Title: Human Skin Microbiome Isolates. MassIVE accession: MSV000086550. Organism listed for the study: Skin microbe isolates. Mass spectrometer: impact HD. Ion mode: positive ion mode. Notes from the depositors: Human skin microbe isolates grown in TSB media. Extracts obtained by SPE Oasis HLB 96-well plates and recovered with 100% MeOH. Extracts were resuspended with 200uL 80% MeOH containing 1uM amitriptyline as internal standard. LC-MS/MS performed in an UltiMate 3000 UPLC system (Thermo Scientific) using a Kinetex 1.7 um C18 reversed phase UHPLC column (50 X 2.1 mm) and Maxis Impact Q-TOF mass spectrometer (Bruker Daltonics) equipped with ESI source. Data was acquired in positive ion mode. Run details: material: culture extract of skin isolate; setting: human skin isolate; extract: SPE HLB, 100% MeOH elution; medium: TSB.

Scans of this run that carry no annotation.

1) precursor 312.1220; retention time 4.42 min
strong (>30%): 185.0484 167.0359 266.1132
medium (5-30%): 213.0458 248.1011 186.0512 195.0336 168.0393 267.1160
weak (<5%): 140.0223 181.0539 194.0500 249.1040 214.0483

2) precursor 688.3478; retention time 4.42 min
strong (>30%): 335.1394 183.1259 211.1242 363.1361 268.0566
medium (5-30%): 336.1429 326.1928 229.1357 579.2814 364.1387 250.0427 116.0395 460.1988 184.1312 212.1291 70.0275 461.1942 342.1741 245.1131 269.0579
weak (<5%): 279.0743 130.9704

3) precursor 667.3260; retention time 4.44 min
strong (>30%): 264.0971 473.2701 292.0958 295.1506 280.1312
medium (5-30%): 308.1254 376.2142 244.1146 229.1352 70.0249 265.1013 474.2743 217.1131 279.1546 392.2102 342.1703 293.0992 360.1807 245.1128 309.1333 369.3038 263.1219

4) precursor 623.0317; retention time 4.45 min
strong (>30%): 540.0036 623.0312 477.9847 558.0152
medium (5-30%): 393.9623 475.9897 455.9818 415.9651 413.9698 331.9421 541.0060 351.9498 289.9295 457.9789
weak (<5%): 395.9582 125.9615 287.9345 333.9383 269.9218 329.9456 291.9249 373.9550

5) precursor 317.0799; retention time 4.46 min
strong (>30%): 271.0716 289.0820 243.0743
medium (5-30%): 272.0750 290.0880 244.0757 317.0793 216.0622 242.0670
weak (<5%): 253.0575 256.2459 148.9859 205.0195 130.9740 87.0084 273.0799 187.0062 110.0370 299.0661

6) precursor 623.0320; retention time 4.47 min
strong (>30%): 540.0037 623.0320 477.9849 558.0141
medium (5-30%): 393.9628 475.9892 455.9819 415.9651 413.9690 331.9423 541.0071 351.9496 289.9309 457.9774 353.9442
weak (<5%): 395.9598 333.9385 373.9562 125.9621 269.9219 287.9331 559.0170

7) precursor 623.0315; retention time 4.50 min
strong (>30%): 540.0036 623.0319 477.9847 558.0149
medium (5-30%): 475.9893 393.9630 455.9830 413.9694 415.9649 331.9428 541.0056 351.9488 289.9292 269.9214 353.9455 457.9774
weak (<5%): 125.9621 329.9467 373.9556 395.9574 290.9120 291.9245

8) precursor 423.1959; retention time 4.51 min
strong (>30%): 280.1299
medium (5-30%): 281.1325 185.0488 213.0462 167.0359 195.0339
weak (<5%): 308.1260 130.9726 262.1173 148.9852 186.0510 214.0497 282.1375 224.0625

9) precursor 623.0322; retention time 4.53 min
strong (>30%): 540.0037 623.0315 477.9849 558.0151
medium (5-30%): 393.9630 475.9905 455.9818 413.9696 415.9651 331.9436 541.0075 351.9512 289.9302 457.9792 269.9215 290.9123 395.9586 373.9552
weak (<5%): 353.9461 311.9348 287.9335 291.9248

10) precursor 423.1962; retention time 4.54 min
strong (>30%): 280.1298
medium (5-30%): 281.1324 185.0488 213.0462 167.0359 195.0337 130.9718
weak (<5%): 308.1263 285.2280 148.9849 214.0488 186.0524 262.1208 224.0625 282.1377 212.0625

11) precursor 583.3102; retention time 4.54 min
strong (>30%): 437.1875
medium (5-30%): 438.1907 116.0392 487.2153 183.1260 515.2104 211.1245 326.1953
weak (<5%): 459.2225 489.1314 139.0050 273.0911 488.2156 119.0553 516.2145 439.1930

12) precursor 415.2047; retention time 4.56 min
strong (>30%): 119.0551
medium (5-30%): 135.0521 120.0584 107.0532 91.0189
weak (<5%): 133.0371 117.0398 108.0553

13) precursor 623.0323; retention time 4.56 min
strong (>30%): 623.0318 540.0040 477.9845 558.0155
medium (5-30%): 393.9634 475.9897 455.9823 413.9698 331.9435 415.9653 541.0057 351.9498 289.9290 353.9448 457.9801 373.9564
weak (<5%): 395.9583

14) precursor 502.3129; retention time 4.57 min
strong (>30%): 119.0550 88.0768
medium (5-30%): 135.0523 129.0273 136.0513 415.2117 148.9860 375.1898 98.9404 369.1444 120.0608 437.1829 70.0246 107.0521
weak (<5%): 130.9728 86.0620 71.0463 251.1261 230.0966 301.0751 89.0791 91.0204

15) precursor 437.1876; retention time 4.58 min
strong (>30%): 437.1874
medium (5-30%): 397.1727
weak (<5%): 398.1764 415.1831 303.1080 435.2677 375.1941

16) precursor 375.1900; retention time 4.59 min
strong (>30%): 375.1900 358.1863 343.1623
medium (5-30%): 359.1897 211.0587 344.1652 319.1242 360.1892 302.1204 179.0289
weak (<5%): 195.0612 154.9897 345.1624 320.1280 212.0630 287.0977 194.0544

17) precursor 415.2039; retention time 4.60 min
strong (>30%): 119.0553
medium (5-30%): 120.0585 107.0532 135.0527 91.0193
weak (<5%): 133.0349 148.9852 413.2207

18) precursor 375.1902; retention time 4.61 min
strong (>30%): 375.1898 358.1865 343.1622
medium (5-30%): 359.1894 211.0586 344.1657 319.1235 360.1883 179.0283 154.9899 302.1211
weak (<5%): 195.0618 212.0614 345.1620 138.9935 320.1277 303.1237 287.0966 130.9727 148.9881

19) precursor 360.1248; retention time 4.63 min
strong (>30%): 185.0484 167.0361 314.1179
medium (5-30%): 213.0467 186.0522 312.0722 169.0523 311.0713 315.1194 195.0315 168.0400 140.0215 214.0509 297.1052 223.0539
weak (<5%): 296.1069 194.0534 148.9848 167.0013 130.9688 298.1185 170.0581

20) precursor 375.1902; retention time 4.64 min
strong (>30%): 358.1862 375.1897 343.1620
medium (5-30%): 359.1895 211.0584 344.1650 319.1243 179.0296 302.1200 360.1862 345.1616 154.9895
weak (<5%): 212.0618 195.0625 130.9736 287.0955 315.1319 320.1250 126.9907 148.9860 194.0536 138.9950

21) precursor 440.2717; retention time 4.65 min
strong (>30%): 299.2446
medium (5-30%): 300.2483 438.1917 397.1726 437.1856 268.2481 243.2154
weak (<5%): 415.1845 137.1058 123.0868 261.2260 95.0503 301.2498 398.1714 130.9711 97.0667 85.0663 71.0475 109.0688 304.1173

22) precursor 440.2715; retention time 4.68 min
strong (>30%): 299.2449 300.2480
medium (5-30%): 437.1877 243.2134 438.1925 268.2475 109.0691 95.0513 151.1216
weak (<5%): 85.0655 130.9728 187.1470 183.1263 81.0323 70.0256 129.0714 351.1759 125.1052 301.2500 225.2016 261.2278 123.0862

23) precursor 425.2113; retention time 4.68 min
strong (>30%): 280.1298 266.1131 185.0485 130.9727
medium (5-30%): 213.0459 148.9855 281.1335 267.1164 212.0617 195.0340 167.0349 166.9987 248.1030 262.1176 214.0483 186.0534
weak (<5%): 331.9455 196.0387 308.1267 100.9579 112.9588 294.1104

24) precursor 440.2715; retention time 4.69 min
strong (>30%): 299.2452
medium (5-30%): 300.2488 268.2479 438.1873 437.1868
weak (<5%): 269.2506 95.0513 154.9840 81.0344 109.0684 85.0657 123.0847 71.0466 301.2480 149.1062

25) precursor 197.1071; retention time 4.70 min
strong (>30%): 154.0474 124.0819 70.0258 98.0267 169.1088
medium (5-30%): 197.1078 72.0426 100.0416 141.1095 153.0413 130.9732 111.9961 137.0427 91.0203
weak (<5%): 119.0246 152.0820 92.9869 96.0483 125.0844 136.9888 126.0516

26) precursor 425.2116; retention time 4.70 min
strong (>30%): 280.1317 130.9726 148.9857
medium (5-30%): 266.1127 185.0482 213.0456 281.1325 167.0351 167.0001 112.9602 212.0627 267.1177 195.0344 308.1228 98.9423 393.9615 287.9334
weak (<5%): 131.9762 186.0473 413.9696 248.1018 289.9284

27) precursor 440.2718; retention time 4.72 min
strong (>30%): 299.2454
medium (5-30%): 300.2477 268.2484 437.1869 438.1913
weak (<5%): 95.0513 269.2528 154.9822 98.9510 301.2501 130.9726 148.9857 303.1062 207.1894 81.0325 109.0688

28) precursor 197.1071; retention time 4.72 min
strong (>30%): 154.0478 124.0817 105.0009 98.0264 70.0263 169.1093 197.1078
medium (5-30%): 119.0192 100.0421 72.0422 153.0395 141.1117 126.0477 77.0005 137.0794 91.0204 111.9944 155.0519 80.9963 109.0439 98.9405
weak (<5%): 125.0428

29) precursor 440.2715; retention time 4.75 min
strong (>30%): 299.2450
medium (5-30%): 300.2489 268.2476 438.1929 437.1891
weak (<5%): 95.0506 269.2477 154.9836 301.2484 123.0853 148.9860 172.9975 243.2088 81.0329 109.0682

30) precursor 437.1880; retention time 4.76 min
strong (>30%): 437.1866 299.2469
medium (5-30%): 268.2509 300.2498 154.9830 435.2648 303.1103 130.9720 148.9866 110.0405 435.2924 95.0507 269.2493
weak (<5%): 98.9512 81.0359 163.0829
